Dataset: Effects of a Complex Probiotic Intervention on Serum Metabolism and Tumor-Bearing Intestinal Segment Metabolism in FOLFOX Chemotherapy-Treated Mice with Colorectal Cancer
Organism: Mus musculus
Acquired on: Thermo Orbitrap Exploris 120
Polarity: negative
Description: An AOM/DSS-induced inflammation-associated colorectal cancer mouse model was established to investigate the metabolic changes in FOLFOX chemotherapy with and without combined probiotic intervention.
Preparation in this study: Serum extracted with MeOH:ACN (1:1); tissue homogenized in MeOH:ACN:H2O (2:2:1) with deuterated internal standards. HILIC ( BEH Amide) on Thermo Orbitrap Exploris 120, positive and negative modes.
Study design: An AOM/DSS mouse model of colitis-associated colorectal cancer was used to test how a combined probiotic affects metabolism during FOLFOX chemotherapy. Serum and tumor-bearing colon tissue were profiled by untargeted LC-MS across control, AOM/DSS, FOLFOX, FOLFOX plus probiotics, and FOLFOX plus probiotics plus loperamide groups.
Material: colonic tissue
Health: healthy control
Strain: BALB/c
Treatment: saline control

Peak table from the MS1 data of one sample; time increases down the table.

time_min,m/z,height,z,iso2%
3.08,709.756,2.3e5,2,-
3.08,926.668,1.9e5,-,-
3.08,710.743,1.8e5,-,-
3.09,159.077,9.8e5,-,-
3.09,75.008,8.5e5,-,-
3.09,102.056,5.7e5,-,-
3.09,154.036,4.5e5,-,-
3.09,644.799,3.6e5,-,-
3.09,726.744,2.6e5,1,-
3.09,160.949,2.0e5,-,-
3.09,729.720,1.5e5,-,-
3.09,609.792,1.5e5,-,-
3.09,928.646,1.5e5,-,-
3.11,189.087,9.8e5,-,-
3.11,155.021,9.2e5,-,-
3.11,158.970,8.2e5,-,-
3.11,628.767,4.6e5,-,-
3.11,72.993,4.3e5,-,-
3.11,137.996,3.4e5,-,-
3.11,759.732,1.8e5,-,-
3.11,888.702,1.7e5,-,-
3.11,610.784,1.6e5,-,-
3.11,680.735,1.6e5,-,-
3.11,116.959,1.6e5,-,-
3.11,679.742,1.5e5,-,-
3.12,448.845,1.1e6,1,34
3.12,546.822,5.7e5,1,46
3.12,530.790,5.6e5,1,38
3.12,135.029,4.3e5,-,-
3.12,112.985,2.4e5,-,-
3.12,254.890,2.4e5,-,-
3.12,630.747,2.2e5,-,-
3.12,728.726,2.1e5,-,-
3.12,494.833,2.1e5,-,-
3.12,730.714,2.0e5,-,-
3.12,117.954,1.7e5,-,-
3.12,105.019,1.7e5,-,-
3.12,396.856,1.6e5,-,-
3.12,631.743,1.6e5,-,-
3.12,611.776,1.5e5,-,-
3.13,252.892,1.1e6,-,-
3.13,432.814,8.9e5,1,34
3.13,492.834,5.4e5,-,-
3.13,590.811,5.2e5,1,39
3.13,394.858,5.0e5,-,-
3.13,123.902,3.7e5,-,-
3.13,296.882,3.5e5,-,-
3.13,434.793,1.6e5,-,-
3.13,592.789,1.5e5,1,50
3.14,334.837,1.4e6,1,28
3.14,201.113,2.8e5,-,-
3.14,292.827,2.0e5,-,-
3.15,236.860,1.3e6,-,-
3.15,171.066,1.0e6,-,-
3.15,238.858,2.8e5,-,-
3.16,167.020,1.7e6,-,-
3.16,175.072,1.1e6,-,-
3.17,211.001,4.0e5,-,-
3.17,292.060,3.8e5,-,-
3.17,161.944,2.2e5,-,-
3.17,215.103,1.7e5,-,-
3.17,451.820,1.6e5,-,-
3.18,227.067,7.0e5,1,-
3.18,493.830,2.8e5,-,-
3.18,353.843,2.6e5,-,-
3.18,181.014,2.1e5,-,-
3.18,350.108,1.6e5,-,-
3.20,242.043,8.3e5,-,-
3.20,395.853,3.3e5,-,-
3.20,572.858,2.7e5,1,29
3.20,490.913,2.0e5,-,-
3.20,670.835,1.7e5,-,-
3.20,530.847,1.5e5,-,-
3.21,321.082,5.3e5,-,-
3.21,214.011,4.0e5,-,-
3.21,474.882,3.5e5,1,28
3.21,432.871,2.4e5,-,-
3.21,135.023,2.3e5,-,-
3.22,515.101,8.4e5,1,-
3.22,156.005,1.7e5,-,-
3.22,297.876,1.6e5,-,-
3.23,185.092,9.5e5,-,-
3.23,334.894,3.7e5,-,-
3.23,314.027,2.5e5,-,-
3.23,217.107,2.2e5,-,-
3.23,163.024,1.8e5,-,-
3.23,125.900,1.6e5,-,-
3.24,136.964,1.5e6,-,-
3.24,162.939,8.9e5,-,-
3.24,329.918,5.9e5,-,-
3.24,278.928,5.7e5,-,-
3.24,231.941,5.4e5,-,-
3.24,376.905,4.9e5,1,-
3.24,236.918,2.5e5,-,-
3.24,135.980,2.4e5,-,-
3.24,318.863,2.1e5,-,-
3.24,246.013,1.9e5,-,-
3.24,202.083,1.7e5,-,-
3.24,392.935,1.7e5,-,-
3.24,243.038,1.7e5,-,-
3.25,128.035,1.2e6,-,-
3.25,199.035,1.1e6,-,-
3.25,245.139,3.5e5,-,-
3.25,294.028,1.8e5,-,-
3.26,205.989,1.5e6,-,-
3.26,132.066,1.5e5,-,-
3.28,321.082,1.7e6,1,-
3.28,254.014,1.2e6,1,-
3.28,305.044,1.1e6,-,-
3.28,306.039,8.1e5,-,-
3.28,293.175,6.6e5,-,-
3.28,110.008,6.3e5,-,-
3.28,241.010,5.5e5,-,-
3.28,179.055,4.5e5,-,-
3.28,290.087,4.2e5,-,-
3.28,165.019,3.7e5,-,-
3.28,255.109,3.7e5,-,-
3.28,236.004,3.6e5,-,-
3.28,269.017,3.5e5,-,-
3.28,103.003,3.1e5,-,-
3.28,504.085,2.7e5,-,-
3.28,135.970,2.6e5,-,-
3.28,238.011,2.1e5,-,-
3.28,230.038,2.0e5,-,-
3.28,330.039,1.8e5,-,-
3.28,133.014,1.7e5,-,-
3.28,316.043,1.7e5,-,-
3.28,226.995,1.7e5,-,-
3.28,209.045,1.6e5,-,-
3.28,374.093,1.5e5,-,-
3.28,241.046,1.5e5,-,-
3.29,130.050,1.8e6,-,-
3.29,216.098,1.5e6,-,-
3.29,161.056,5.6e5,-,-
3.29,262.954,4.3e5,-,-
3.29,312.010,3.9e5,-,-
3.29,360.988,3.5e5,-,-
3.29,88.043,3.4e5,-,-
3.29,462.091,1.9e5,-,-
3.30,292.038,3.7e5,-,-
3.30,101.980,2.9e5,-,-
3.30,90.044,1.7e5,-,-
3.30,89.037,1.7e5,-,-
3.31,252.045,1.4e6,-,-
3.31,327.045,1.2e6,-,-
3.31,604.017,9.9e5,-,-
3.31,374.040,9.2e5,-,-
3.31,545.970,9.1e5,-,-
3.31,456.043,7.7e5,-,-
3.31,662.059,5.3e5,-,-
3.31,199.069,5.1e5,-,-
3.31,658.972,3.8e5,-,-
3.31,815.940,3.0e5,-,-
3.31,363.250,2.8e5,-,-
3.31,672.968,2.8e5,-,-
3.32,715.036,1.9e6,1,-
3.32,498.054,1.6e6,-,-
3.32,820.999,1.5e6,1,-
3.32,591.022,1.3e6,1,-
3.32,173.017,1.3e6,-,-
3.32,586.972,1.1e6,-,-
3.32,762.958,1.1e6,-,-
3.32,696.987,1.1e6,1,-
3.32,668.975,9.8e5,-,-
3.32,844.961,9.7e5,1,-
3.32,627.974,9.1e5,2,-
3.32,615.991,9.0e5,1,-
3.32,580.056,8.0e5,-,-
3.32,606.968,7.8e5,-,-
3.32,903.002,7.5e5,-,-
3.32,709.977,7.4e5,-,-
3.32,721.956,7.3e5,-,-
3.32,402.998,6.7e5,-,-
3.32,171.027,6.7e5,-,-
3.32,926.963,6.5e5,1,-
3.32,778.990,6.4e5,1,-
3.32,594.988,6.1e5,2,-
3.32,553.985,6.1e5,-,-
3.32,750.978,5.5e5,-,-
3.32,688.971,5.3e5,-,-
3.32,533.988,5.0e5,-,-
3.32,647.970,5.0e5,2,-
3.32,320.996,4.4e5,-,-
3.32,791.980,4.4e5,-,-
3.32,860.991,4.1e5,-,-
3.32,884.953,3.9e5,-,-
3.32,669.476,3.9e5,-,-
3.32,774.938,3.8e5,-,-
3.32,868.922,3.8e5,-,-
3.32,985.006,3.7e5,-,-
3.32,209.003,3.7e5,-,-
3.32,885.961,3.7e5,-,-
3.32,389.999,3.6e5,-,-
3.32,635.989,3.5e5,-,-
3.32,587.473,3.5e5,-,-
3.32,116.972,3.1e5,-,-
3.32,856.942,2.9e5,-,-
3.32,681.457,2.9e5,-,-
3.32,745.918,2.8e5,-,-
3.32,700.952,2.8e5,-,-
3.32,710.477,2.8e5,-,-
3.32,138.987,2.7e5,-,-
3.32,966.955,2.5e5,-,-
3.32,950.925,2.5e5,-,-
3.32,822.977,2.5e5,-,-
3.32,904.982,2.5e5,-,-
3.32,155.032,2.2e5,-,-
3.32,385.234,2.2e5,-,-
3.32,73.000,2.1e5,-,-
3.32,567.004,2.0e5,-,-
3.32,740.973,2.0e5,-,-
3.32,82.004,1.9e5,-,-
3.32,751.479,1.9e5,-,-
3.32,764.937,1.6e5,-,-
3.32,827.921,1.6e5,-,-
3.33,480.054,2.1e6,1,-
3.33,728.042,2.0e6,1,-
3.33,398.051,1.9e6,-,-
3.33,316.050,1.8e6,-,-
3.33,810.044,1.5e6,-,-
3.33,704.081,1.4e6,-,-
3.33,564.036,1.4e6,-,-
3.33,562.057,1.2e6,-,-
3.33,179.037,1.2e6,-,-
3.33,364.058,1.2e6,-,-
3.33,246.108,1.1e6,-,-
3.33,373.009,1.0e6,-,-
3.33,119.016,1.0e6,-,-
3.33,622.495,9.5e5,-,-
3.33,663.498,8.2e5,-,-
3.33,892.047,7.8e5,-,-
3.33,291.006,7.0e5,-,-
3.33,704.499,6.4e5,2,-
3.33,745.500,6.3e5,-,-
3.33,834.006,5.5e5,-,-
3.33,633.487,5.2e5,-,-
3.33,716.479,5.1e5,-,-
3.33,750.024,5.0e5,-,-
3.33,974.051,4.6e5,-,-
3.33,757.481,4.5e5,1,-
3.33,644.060,4.4e5,-,-
3.33,485.001,4.3e5,-,-
3.33,455.011,4.3e5,-,-
3.33,786.500,4.2e5,-,-
3.33,916.009,4.1e5,-,-
3.33,803.958,4.0e5,-,-
3.33,621.506,3.9e5,-,-
3.33,798.482,3.8e5,-,-
3.33,624.057,3.3e5,-,-
3.33,553.009,3.3e5,-,-
3.33,616.494,3.2e5,2,-
3.33,337.235,2.9e5,-,-
3.33,159.029,2.9e5,-,-
3.33,295.019,2.9e5,-,-
3.33,575.492,2.7e5,-,-
3.33,622.997,2.6e5,-,-
3.33,851.465,2.5e5,-,-
3.33,729.975,2.4e5,-,-
3.33,607.470,2.2e5,-,-
3.33,361.234,1.9e5,-,-
3.33,539.503,1.7e5,-,-
3.34,259.090,1.9e6,-,-
3.34,234.046,1.4e6,-,-
3.34,152.044,1.1e6,-,-
3.34,155.001,1.0e6,-,-
3.34,152.995,8.8e5,-,-
3.34,282.056,8.2e5,-,-
3.34,446.061,7.9e5,-,-
3.34,299.027,7.6e5,-,-
3.34,482.034,7.2e5,-,-
3.34,232.093,6.8e5,-,-
3.34,752.004,5.8e5,-,-
3.34,297.048,5.6e5,-,-
3.34,668.021,4.9e5,-,-
3.34,528.064,4.7e5,-,-
3.34,675.478,4.5e5,-,-
3.34,592.485,4.2e5,-,-
3.34,670.002,4.1e5,-,-
3.34,190.035,4.1e5,-,-
3.34,166.983,4.1e5,-,-
3.34,580.505,4.0e5,-,-
3.34,657.495,3.9e5,-,-
3.34,400.031,3.8e5,-,-
3.34,314.027,3.8e5,-,-
3.34,581.493,3.5e5,-,-
3.34,301.043,3.2e5,-,-
3.34,586.018,3.0e5,-,-
3.34,812.023,2.9e5,-,-
3.34,769.461,2.7e5,-,-
3.34,645.469,2.7e5,-,-
3.34,722.459,2.6e5,-,-
3.34,663.998,2.5e5,-,-
3.34,274.039,2.4e5,-,-
3.34,728.459,2.4e5,-,-
3.34,177.040,2.4e5,-,-
3.34,313.030,2.3e5,-,-
3.34,610.067,2.2e5,-,-
3.34,662.508,1.8e5,-,-
3.34,315.059,1.8e5,-,-
3.35,199.000,2.1e6,-,-
3.35,254.006,2.0e6,-,-
3.35,285.048,1.8e6,-,-
3.35,172.957,1.3e6,-,-
3.35,191.019,1.1e6,-,-
3.35,241.011,1.1e6,-,-
3.35,299.016,1.1e6,-,-
3.35,284.017,1.0e6,-,-
3.35,281.107,9.4e5,-,-
3.35,154.947,8.8e5,-,-
3.35,75.008,8.5e5,-,-
3.35,173.008,7.8e5,-,-
3.35,155.020,7.0e5,-,-
3.35,87.008,6.3e5,-,-
3.35,268.021,6.2e5,-,-
3.35,304.043,6.1e5,-,-
3.35,162.980,6.1e5,-,-
3.35,208.985,5.5e5,-,-
3.35,217.011,5.1e5,-,-
3.35,182.031,5.0e5,-,-
3.35,235.996,4.9e5,-,-
3.35,196.993,4.9e5,-,-
3.35,147.029,4.7e5,-,-
3.35,281.017,3.8e5,-,-
3.35,733.937,3.3e5,2,-
3.35,158.043,3.2e5,-,-
3.35,551.484,3.0e5,-,-
3.35,512.984,2.8e5,-,-
3.35,329.026,2.7e5,-,-
3.35,94.980,2.6e5,-,-
3.35,102.019,2.6e5,-,-
3.35,640.455,2.2e5,-,-
3.35,504.016,2.1e5,-,-
3.35,147.946,2.1e5,-,-
3.35,251.096,2.1e5,-,-
3.35,687.458,2.1e5,-,-
3.35,163.024,1.7e5,-,-
3.35,763.460,1.5e5,2,-
3.36,680.955,1.4e6,-,-
3.36,614.984,1.3e6,-,-
3.36,565.966,7.2e5,-,-
3.36,165.040,7.0e5,-,-
3.36,272.016,5.5e5,-,-
3.36,651.935,4.8e5,-,-
3.36,122.022,4.8e5,-,-
3.36,802.951,3.9e5,-,-
3.36,116.928,2.8e5,-,-
3.36,140.971,2.3e5,-,-
3.36,112.985,2.3e5,-,-
3.36,558.452,2.2e5,-,-
3.37,131.034,3.5e5,-,-
3.37,198.049,2.6e5,-,-
3.39,220.118,1.6e6,-,-
3.39,131.046,7.0e5,-,-
3.39,146.082,4.9e5,-,-
3.39,429.036,4.1e5,-,-
3.39,692.936,3.6e5,-,-
3.39,654.094,2.3e5,-,-
3.39,712.931,1.5e5,-,-
3.39,183.027,1.5e5,-,-
3.40,316.042,1.1e6,1,-
3.40,129.019,1.1e6,-,-
3.40,524.965,4.7e5,-,-
3.40,85.029,3.9e5,-,-
3.40,142.995,3.8e5,-,-
3.40,347.032,3.5e5,-,-
3.40,720.949,3.4e5,-,-
3.40,546.472,2.4e5,-,-
3.40,271.021,2.0e5,-,-
3.40,253.022,1.9e5,-,-
3.40,634.894,1.8e5,-,-
3.40,572.090,1.6e5,-,-
3.40,646.875,1.6e5,-,-
3.41,450.978,1.5e6,1,-
3.41,557.951,5.6e5,1,-
3.41,786.920,4.7e5,1,-
3.41,569.931,3.5e5,2,-
3.41,659.948,3.4e5,-,-
3.41,663.915,3.1e5,-,-
3.41,483.964,2.4e5,-,-
3.41,675.896,1.8e5,-,-
3.42,598.952,1.3e6,1,-
3.42,639.954,6.3e5,-,-
3.42,704.916,5.2e5,-,-
3.42,504.969,4.9e5,1,-
3.42,610.933,4.3e5,-,-
3.42,618.949,4.3e5,-,-
3.42,630.929,2.5e5,2,-
3.42,599.454,2.1e5,2,-
3.42,671.931,2.1e5,-,-
3.42,566.468,1.7e5,-,-
3.42,642.910,1.5e5,-,-
3.43,532.981,1.5e6,-,-
3.43,516.950,9.4e5,-,-
3.43,121.029,8.8e5,-,-
3.43,638.945,4.9e5,-,-
3.43,204.970,4.3e5,-,-
3.43,577.946,4.1e5,-,-
3.43,536.946,3.3e5,-,-
3.43,581.912,2.5e5,-,-
3.43,540.911,2.3e5,-,-
